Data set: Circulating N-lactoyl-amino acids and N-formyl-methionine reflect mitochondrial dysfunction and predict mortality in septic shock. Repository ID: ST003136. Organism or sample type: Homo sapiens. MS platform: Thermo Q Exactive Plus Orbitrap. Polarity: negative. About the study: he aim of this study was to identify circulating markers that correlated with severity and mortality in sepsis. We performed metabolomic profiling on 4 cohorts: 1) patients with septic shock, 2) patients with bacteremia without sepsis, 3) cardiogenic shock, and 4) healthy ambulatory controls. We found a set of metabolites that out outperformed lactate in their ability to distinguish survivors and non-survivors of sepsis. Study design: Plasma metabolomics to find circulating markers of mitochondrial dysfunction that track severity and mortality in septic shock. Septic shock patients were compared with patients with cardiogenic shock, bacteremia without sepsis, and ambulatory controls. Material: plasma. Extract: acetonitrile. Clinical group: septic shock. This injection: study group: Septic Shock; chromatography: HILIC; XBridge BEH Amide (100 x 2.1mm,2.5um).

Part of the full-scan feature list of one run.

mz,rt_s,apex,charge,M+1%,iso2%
280.036,194,2.0e5,-,-,-
146.025,194,2.0e5,-,-,-
112.040,194,1.6e5,-,-,-
281.115,194,1.5e5,-,-,-
149.987,194,1.3e5,-,-,-
147.030,194,9.9e4,-,-,-
135.971,194,8.3e4,-,-,-
248.050,194,7.0e4,-,-,-
186.041,195,1.1e6,-,-,-
197.808,195,8.1e5,-,-,-
197.032,195,6.2e5,-,-,-
195.811,195,5.7e5,-,-,-
199.805,195,3.9e5,-,-,-
179.048,195,3.8e5,-,-,-
142.051,195,2.8e5,-,-,-
484.283,195,2.6e5,-,-,-
77.040,195,1.9e5,-,-,-
587.195,195,1.6e5,-,-,-
222.023,195,1.5e5,-,-,-
159.033,195,1.1e5,-,-,-
167.837,195,9.9e4,-,-,-
152.035,195,9.6e4,-,-,-
138.020,195,7.3e4,-,-,-
211.061,196,1.1e6,1,10,-
299.045,196,1.1e6,-,-,-
113.049,196,8.1e5,-,-,-
267.109,196,6.0e5,-,-,-
236.093,196,4.7e5,-,-,-
389.137,196,4.5e5,-,-,-
98.967,196,3.5e5,-,-,-
455.109,196,3.1e5,-,-,-
257.078,196,3.0e5,-,-,-
255.056,196,2.7e5,-,-,-
552.133,196,2.6e5,-,-,-
203.083,196,2.3e5,-,-,-
110.036,196,2.2e5,-,-,-
383.171,196,2.0e5,-,-,-
391.134,196,1.4e5,-,-,-
132.045,196,1.2e5,-,-,-
263.122,196,1.1e5,-,-,-
